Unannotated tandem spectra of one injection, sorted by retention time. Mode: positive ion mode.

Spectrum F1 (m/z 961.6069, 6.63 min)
881.6476	100
863.6407	49
882.6523	49
864.6425	27
883.6514	13
865.6533	11
961.5976	8
184.0747	7
443.3120	6
385.3089	6
882.5164	5
881.5069	5
884.6565	5
884.6167	5
367.3095	4
487.3365	4
473.2757	4
253.1935	4
443.2661	3
523.2693	3
623.3230	3
866.6451	3

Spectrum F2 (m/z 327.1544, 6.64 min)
245.0783	100
187.1108	43
327.1516	25
246.0815	10
171.0012	8
199.1095	6
227.1371	6
117.0720	5
213.1279	5
325.2281	5
123.1257	5
269.1945	5
189.0125	4
247.0851	4
310.3149	4
209.1325	4
311.2527	3
171.0838	3
219.2053	3
278.2278	3
147.1264	3
215.1673	3

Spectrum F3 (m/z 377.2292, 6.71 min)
377.2276	100
375.2403	8
119.0165	5
159.1157	5
171.1202	4
221.1875	4
209.1398	4
119.0958	4
105.0007	4
316.1773	3
135.1172	3
305.1667	3
145.1037	3
163.1561	3
334.2249	3
290.2751	3
315.1915	3
168.1443	3
215.1380	3
117.0629	3
151.0724	3
307.1656	3

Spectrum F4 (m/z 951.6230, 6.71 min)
379.2974	100
385.3081	84
397.3087	61
367.2959	55
361.2871	53
403.3186	41
380.3051	31
398.3123	23
415.3241	22
253.1966	19
781.6106	19
386.3121	19
368.2980	18
817.6270	18
349.2849	17
362.2898	17
271.2054	15
799.6060	15
255.2087	13
853.6678	13
800.6322	13
763.5967	12

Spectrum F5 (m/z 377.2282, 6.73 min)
377.2258	100
119.0193	16
375.2452	13
185.1294	10
227.1847	10
105.0739	9
184.0746	8
375.2859	7
195.1669	7
105.0056	7
217.1472	6
249.1123	5
221.2327	5
209.1101	5
298.2365	5
192.1074	5
172.1284	5
289.2078	5
193.1720	4
375.1834	4

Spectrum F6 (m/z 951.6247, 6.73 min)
379.2963	100
385.3100	87
397.3087	68
367.2987	60
361.2877	55
380.3009	30
403.3170	28
415.3184	24
253.1943	22
271.2064	22
799.6235	21
349.2885	20
386.3092	19
362.2892	16
368.3008	16
398.3117	15
817.6381	15
781.6151	14
871.6655	13
835.6523	13
853.6579	12
800.6259	11

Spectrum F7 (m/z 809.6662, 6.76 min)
351.3019	100
369.3125	75
184.0746	66
352.3061	27
370.3169	23
243.2100	6
241.1919	5
215.1787	4
353.3101	4
253.1945	4
201.1655	4
227.1813	4
213.1654	3
371.3220	3
257.2299	3
147.1191	3
407.2742	3
255.2060	3
185.0757	2
199.1507	2
231.1736	2

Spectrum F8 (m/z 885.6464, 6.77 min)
367.2975	100
385.3089	70
429.2985	29
411.2846	26
425.3440	24
481.3181	21
368.2999	21
413.3006	19
483.3235	19
253.1914	17
485.3202	17
351.3035	15
427.3188	15
443.3520	14
386.3087	14
184.0755	13
813.6065	13
795.5905	12
393.2787	12
369.3174	11
485.3650	11
349.2882	11

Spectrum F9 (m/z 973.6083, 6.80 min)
893.6531	100
894.6534	51
875.6328	23
876.6385	15
895.6639	14
893.4918	7
896.6626	7
425.2073	6
443.3094	6
857.6210	6
877.6490	6
973.5981	5
379.3015	5
969.6752	4
385.3076	4
380.3033	3
970.6818	3
461.3260	3
571.3275	3
858.6263	3
876.5540	3
569.2753	3

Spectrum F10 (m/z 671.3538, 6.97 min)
353.1702	100
341.1694	59
271.0932	51
245.0777	41
189.0168	37
354.1727	19
342.1727	12
272.0975	7
171.0074	5
246.0817	4
351.2474	4
190.0197	4
355.1787	3

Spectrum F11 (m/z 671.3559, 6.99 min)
353.1703	100
341.1703	73
245.0773	55
189.0156	47
271.0934	43
354.1728	22
351.2492	15
342.1727	14
246.0813	7
171.0042	7
272.0972	6
355.1753	4
352.2527	3
353.2623	3
355.2137	3
190.0240	2
184.0729	2
353.2409	2
357.2281	2

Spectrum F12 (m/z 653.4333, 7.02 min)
341.1703	100
245.0782	69
335.2519	43
342.1759	23
149.0242	18
332.2257	13
333.2341	10
246.0815	9
336.2564	9
331.2238	8
223.0972	7
184.0769	6
343.1799	5
171.0060	4
337.2361	4
334.2361	3
205.0890	3
341.0763	3
337.2123	3
339.1451	2

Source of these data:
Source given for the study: animalia
Acquired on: maXis
Preparation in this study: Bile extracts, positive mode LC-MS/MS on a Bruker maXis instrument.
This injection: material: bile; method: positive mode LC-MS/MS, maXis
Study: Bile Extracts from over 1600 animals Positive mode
